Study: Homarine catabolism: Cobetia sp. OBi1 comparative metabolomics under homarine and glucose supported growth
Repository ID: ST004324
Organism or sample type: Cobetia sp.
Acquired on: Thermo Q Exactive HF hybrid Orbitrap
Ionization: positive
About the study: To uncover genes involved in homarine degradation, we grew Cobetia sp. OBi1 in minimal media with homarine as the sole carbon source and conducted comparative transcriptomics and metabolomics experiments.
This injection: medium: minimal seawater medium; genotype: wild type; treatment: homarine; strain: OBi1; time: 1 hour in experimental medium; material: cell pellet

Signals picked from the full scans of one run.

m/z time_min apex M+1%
112.062 9.34 9.0e4 -
232.120 9.34 4.6e4 -
84.056 9.34 3.1e4 -
768.090 9.34 3.0e4 -
397.045 9.34 2.9e4 -
720.019 9.36 8.3e4 -
310.550 9.36 4.0e4 -
870.079 9.36 4.0e4 -
722.052 9.36 2.7e4 -
68.050 9.37 7.9e4 -
141.067 9.37 5.3e4 -
93.022 9.37 3.4e4 -
470.560 9.37 3.4e4 -
99.064 9.37 2.6e4 -
141.000 9.39 4.6e4 -
153.090 9.39 3.6e4 -
105.045 9.39 3.0e4 -
230.047 9.40 4.4e4 -
718.022 9.42 7.2e4 -
90.061 9.42 6.3e4 -
69.045 9.42 4.6e4 -
126.055 9.43 6.8e4 -
160.562 9.43 6.1e4 -
270.148 9.43 4.3e4 -
219.145 9.45 8.7e4 -
169.072 9.45 7.4e4 -
722.016 9.45 5.0e4 -
143.171 9.45 4.7e4 -
73.035 9.45 3.4e4 -
662.062 9.46 7.6e4 -
105.090 9.46 6.5e4 -
716.025 9.48 7.6e4 -
227.025 9.48 6.8e4 -
161.624 9.48 6.3e4 -
232.044 9.48 6.0e4 -
579.566 9.48 3.5e4 -
201.135 9.49 8.6e4 -
102.055 9.49 7.9e4 -
142.641 9.49 5.8e4 -
159.077 9.49 5.8e4 -
550.562 9.49 5.0e4 -
716.562 9.51 5.3e4 -
106.053 9.51 4.1e4 -
815.078 9.51 3.9e4 -
68.246 9.51 2.5e4 -
221.059 9.53 7.7e4 -
227.029 9.53 6.9e4 -
98.073 9.53 3.2e4 -
93.045 9.56 4.3e4 -
715.564 9.57 6.9e4 -
94.046 9.57 5.1e4 -
143.154 9.57 4.6e4 -
471.557 9.59 5.2e4 -
470.560 9.59 4.4e4 -
611.055 9.59 4.1e4 -
500.056 9.59 3.9e4 -
125.082 9.59 2.9e4 -
658.066 9.60 7.7e4 -
817.076 9.60 7.1e4 -
556.554 9.60 4.4e4 -
142.991 9.60 3.7e4 -
525.558 9.60 2.1e4 -
555.555 9.62 6.5e4 -
869.080 9.62 3.5e4 -
314.544 9.62 3.5e4 -
766.093 9.62 2.2e4 -
107.087 9.62 2.0e4 -
717.561 9.63 2.9e4 -
581.558 9.63 2.5e4 -
182.165 9.65 3.0e4 -
123.055 9.65 2.7e4 -
724.013 9.65 2.3e4 -
101.108 9.65 2.2e4 -
193.134 9.65 1.3e4 -
710.570 9.67 4.3e4 -
740.574 9.67 2.3e4 -
127.087 9.67 1.6e4 -
553.537 9.67 1.5e4 -
548.066 9.68 3.2e4 -
88.087 9.68 1.7e4 -
95.019 9.68 1.5e4 -
554.535 9.68 1.2e4 -
870.079 9.70 6.0e4 -
162.112 9.70 5.7e4 -
73.040 9.70 2.0e4 -
179.063 9.70 1.4e4 -
91.055 9.70 1.2e4 -
876.070 9.72 5.9e4 46
495.063 9.72 4.8e4 -
579.560 9.72 4.4e4 -
607.559 9.72 2.7e4 -
605.563 9.72 2.5e4 -
309.551 9.72 2.4e4 -
343.042 9.72 2.1e4 -
446.552 9.72 1.9e4 -
193.002 9.72 1.5e4 -
156.150 9.72 1.4e4 -
154.050 9.72 1.1e4 -
129.066 9.72 1.0e4 -
367.547 9.73 5.8e4 -
288.290 9.73 1.7e4 -
178.040 9.73 1.6e4 -
171.084 9.73 1.3e4 -
421.050 9.73 1.3e4 -
451.046 9.73 1.3e4 -
89.071 9.73 1.2e4 -
169.036 9.75 2.4e4 -
343.005 9.75 2.3e4 -
315.543 9.75 1.6e4 -
447.551 9.75 1.6e4 -
159.149 9.75 1.4e4 -
181.999 9.75 1.3e4 -
313.143 9.75 9.7e3 -
194.010 9.76 2.5e4 -
111.064 9.76 2.3e4 -
210.196 9.76 1.7e4 -
196.108 9.76 1.6e4 -
415.558 9.76 1.6e4 -
157.170 9.76 1.5e4 -
339.547 9.76 1.4e4 -
175.054 9.76 1.2e4 -
120.091 9.76 8.1e3 -
122.097 9.78 7.4e4 -
394.048 9.78 5.3e4 -
873.572 9.78 2.3e4 -
878.066 9.78 2.2e4 -
525.557 9.78 2.2e4 -
140.126 9.78 2.1e4 -
559.049 9.78 2.0e4 -
608.558 9.78 2.0e4 -
141.102 9.78 1.7e4 -
338.549 9.78 1.7e4 -
125.082 9.78 1.7e4 -
492.323 9.78 1.4e4 -
178.986 9.78 1.4e4 -
99.092 9.78 1.2e4 -
199.054 9.78 1.2e4 -
576.566 9.78 9.0e3 -
310.550 9.80 7.3e4 -
416.556 9.80 6.0e4 -
176.128 9.80 2.1e4 -
875.569 9.80 1.8e4 -
113.046 9.80 1.1e4 -
554.556 9.81 8.5e4 -
443.058 9.81 7.2e4 -
392.051 9.81 6.6e4 -
823.067 9.81 6.3e4 -
472.555 9.81 5.4e4 -
363.553 9.81 5.3e4 -
825.063 9.81 4.4e4 -
397.044 9.81 3.7e4 -
183.035 9.81 3.6e4 -
95.050 9.81 2.5e4 -
469.560 9.81 2.1e4 -
871.575 9.81 2.1e4 -
604.563 9.81 1.8e4 -
230.248 9.81 1.6e4 -
445.555 9.81 1.6e4 -
180.037 9.81 1.4e4 -
362.555 9.81 1.4e4 -
551.561 9.83 8.9e4 -
821.070 9.83 8.7e4 -
712.568 9.83 8.3e4 -
313.545 9.83 7.8e4 -
711.569 9.83 7.5e4 -
289.041 9.83 6.2e4 -
449.049 9.83 5.7e4 -
473.554 9.83 4.9e4 -
390.054 9.83 3.9e4 -
606.561 9.83 3.4e4 -
474.553 9.83 3.4e4 -
452.045 9.83 2.5e4 -
578.561 9.83 2.3e4 -
286.044 9.83 1.7e4 -
103.087 9.83 1.6e4 -
737.578 9.83 1.6e4 -
346.038 9.83 1.4e4 -
144.138 9.83 1.4e4 -
186.185 9.84 1.3e4 -
557.552 9.84 1.3e4 -
577.562 9.86 2.1e4 -
97.065 9.86 1.0e4 -
173.021 9.89 5.0e4 -
143.064 9.91 2.4e4 -
768.090 9.91 1.9e4 -
125.107 9.91 1.9e4 -
241.154 9.92 2.1e4 -
111.065 9.92 2.1e4 -
66.034 9.92 1.8e4 -
100.065 9.94 3.4e4 -
85.029 9.96 7.7e4 -
186.096 9.96 3.8e4 -
82.053 9.96 2.4e4 -
68.050 9.96 1.8e4 -
99.057 9.97 6.9e4 -
291.022 9.97 5.3e4 -
106.053 9.97 3.8e4 -
126.055 9.97 3.1e4 -
61.061 9.97 2.2e4 -
314.135 9.97 1.9e4 -
172.061 9.99 4.5e4 -
61.048 9.99 4.4e4 -
145.062 9.99 4.0e4 -
135.047 9.99 4.0e4 -
474.073 9.99 3.4e4 -
408.126 10.00 7.3e4 -
338.342 10.00 6.8e4 -
172.116 10.00 4.6e4 -
178.123 10.00 3.9e4 -
147.055 10.00 3.6e4 -
178.073 10.00 2.6e4 -
200.032 10.02 8.6e4 -
177.055 10.02 7.1e4 -
131.082 10.02 7.0e4 -
162.229 10.02 6.8e4 -
204.087 10.02 5.1e4 -
182.033 10.02 5.0e4 -
573.125 10.02 4.4e4 -
345.115 10.02 3.2e4 -
108.081 10.02 2.2e4 -
102.067 10.02 1.9e4 -
153.090 10.03 8.5e4 -
250.051 10.03 6.0e4 -
117.114 10.03 5.6e4 -
222.014 10.03 5.4e4 -
470.110 10.03 4.0e4 -
383.083 10.03 3.9e4 -
452.090 10.03 3.3e4 -
405.065 10.03 2.5e4 -
162.184 10.03 2.5e4 -
113.046 10.03 1.4e4 -
159.149 10.05 2.3e4 -
417.128 10.06 2.9e4 -
434.039 10.06 1.8e4 -
266.099 10.06 1.4e4 -
263.999 10.08 3.8e4 -
228.022 10.08 3.5e4 -
242.223 10.08 2.7e4 -
91.055 10.08 2.0e4 -
247.166 10.08 1.5e4 -
141.050 10.09 2.2e4 -
288.290 10.09 1.3e4 -
183.113 10.09 1.2e4 -
320.182 10.09 1.2e4 -
68.050 10.09 1.1e4 -
82.945 10.11 3.3e4 -
112.095 10.11 1.4e4 -
116.144 10.11 8.3e3 -
98.919 10.11 7.7e3 -
198.043 10.13 1.5e4 -
230.140 10.13 9.2e3 -
182.067 10.13 9.1e3 -
164.029 10.15 7.2e4 -
134.081 10.15 2.2e4 -
292.035 10.15 2.0e4 -
121.975 10.15 1.2e4 -
193.095 10.15 1.1e4 -
156.138 10.15 7.5e3 -
244.118 10.16 1.3e4 -
205.068 10.20 1.8e4 -
180.087 10.21 1.3e4 -
233.063 10.21 1.1e4 -
256.264 10.21 9.4e3 -
261.144 10.23 3.4e4 -
339.264 10.23 2.3e4 -
189.985 10.23 2.1e4 -
834.120 10.23 1.6e4 -
234.185 10.23 1.1e4 -
473.265 10.23 8.7e3 -
332.091 10.23 8.5e3 -
316.188 10.23 7.8e3 -
112.087 10.25 5.8e4 -
139.051 10.25 5.2e4 -
148.097 10.25 4.9e4 -
147.074 10.25 4.1e4 -
111.067 10.25 3.4e4 -
86.097 10.25 3.3e4 -
119.061 10.25 3.2e4 -
96.922 10.25 2.4e4 -
129.041 10.25 2.4e4 -
236.073 10.25 2.2e4 -
155.054 10.25 2.2e4 -
120.081 10.25 1.8e4 -
97.992 10.25 1.5e4 -
128.082 10.25 1.3e4 -
348.070 10.25 1.3e4 -
148.112 10.25 1.3e4 -
385.099 10.25 1.1e4 -
157.097 10.25 1.1e4 -
400.992 10.25 1.1e4 -
150.091 10.25 9.9e3 -
329.280 10.25 8.6e3 -
85.040 10.25 8.0e3 -
262.238 10.25 7.5e3 -
112.062 10.26 8.7e4 -
127.073 10.26 6.1e4 -
96.056 10.26 4.0e4 -
810.133 10.26 2.8e4 33
191.103 10.26 2.7e4 -
212.074 10.26 2.4e4 -
120.056 10.26 2.0e4 -
85.051 10.26 1.8e4 -
171.074 10.26 1.5e4 -
220.133 10.26 9.5e3 -
260.151 10.26 8.8e3 -
144.102 10.26 8.8e3 -
140.143 10.26 8.6e3 -
171.138 10.26 8.4e3 -
315.301 10.26 7.8e3 -
234.070 10.28 9.9e3 -
97.051 10.28 8.5e3 -
128.071 10.30 5.6e4 -
493.776 10.30 1.4e4 -
136.076 10.30 1.1e4 -
231.970 10.30 9.9e3 -
174.112 10.30 9.5e3 -
168.003 10.30 9.0e3 -
213.087 10.30 8.9e3 -
399.109 10.32 1.2e4 -
133.097 10.32 1.1e4 -
151.035 10.32 1.1e4 -
396.916 10.32 1.0e4 -
383.115 10.32 9.2e3 -
293.080 10.32 8.4e3 -
141.955 10.32 7.6e3 -
365.106 10.33 2.8e4 -
382.130 10.33 2.4e4 -
335.978 10.33 2.2e4 -
261.121 10.33 2.2e4 -
301.083 10.33 1.1e4 -
190.045 10.33 1.1e4 -
230.916 10.33 9.6e3 -
128.107 10.33 8.2e3 -
279.101 10.35 4.5e4 -
313.996 10.35 3.6e4 -
107.071 10.35 1.3e4 -
101.060 10.35 9.0e3 -
230.140 10.35 8.0e3 -
166.059 10.37 9.5e3 -
202.964 10.37 8.0e3 -
124.044 10.39 1.0e4 -
478.865 10.40 1.0e4 -
117.139 10.40 8.5e3 -
400.887 10.42 2.3e4 -
140.959 10.42 2.1e4 -
474.894 10.42 1.6e4 -
218.102 10.42 1.4e4 -
469.938 10.42 1.1e4 -
210.029 10.42 7.7e3 -
283.090 10.44 8.7e4 -
306.166 10.44 2.7e4 -
319.161 10.44 1.7e4 -
107.967 10.44 1.4e4 -
552.871 10.44 1.4e4 -
243.098 10.44 9.8e3 -
340.083 10.44 7.8e3 -
106.053 10.48 2.5e4 -
165.071 10.48 1.1e4 -
222.950 10.48 8.6e3 -
143.049 10.48 7.7e3 -
203.139 10.49 6.4e4 -
144.927 10.49 2.2e4 -
208.934 10.49 2.2e4 -
262.112 10.49 2.2e4 -
294.952 10.49 1.8e4 -
214.984 10.49 1.7e4 -
122.006 10.49 1.5e4 -
78.956 10.49 1.5e4 -
106.972 10.49 1.1e4 -
177.087 10.49 9.7e3 -
148.034 10.49 9.5e3 -
284.093 10.49 9.4e3 -
106.046 10.49 7.6e3 -
139.018 10.51 6.9e4 -
203.053 10.51 5.6e4 -
260.160 10.51 5.3e4 -
272.970 10.51 4.4e4 -
186.953 10.51 3.9e4 -
278.903 10.51 3.0e4 -
124.041 10.51 2.5e4 -
200.968 10.51 1.9e4 -
218.936 10.51 1.7e4 -
278.995 10.51 1.6e4 -
368.179 10.51 1.4e4 -
184.045 10.51 1.1e4 -
356.880 10.51 1.1e4 -
300.977 10.51 1.1e4 -
85.040 10.51 7.6e3 -
179.056 10.53 4.2e4 -
62.982 10.53 4.0e4 -
188.948 10.53 1.4e4 -
165.051 10.53 1.3e4 -
178.058 10.53 1.1e4 -
680.480 10.53 1.0e4 -
201.038 10.53 9.6e3 -
154.134 10.53 8.9e3 -
158.986 10.53 8.9e3 -
150.091 10.53 8.6e3 -
158.081 10.55 1.4e4 -
141.983 10.55 1.3e4 -
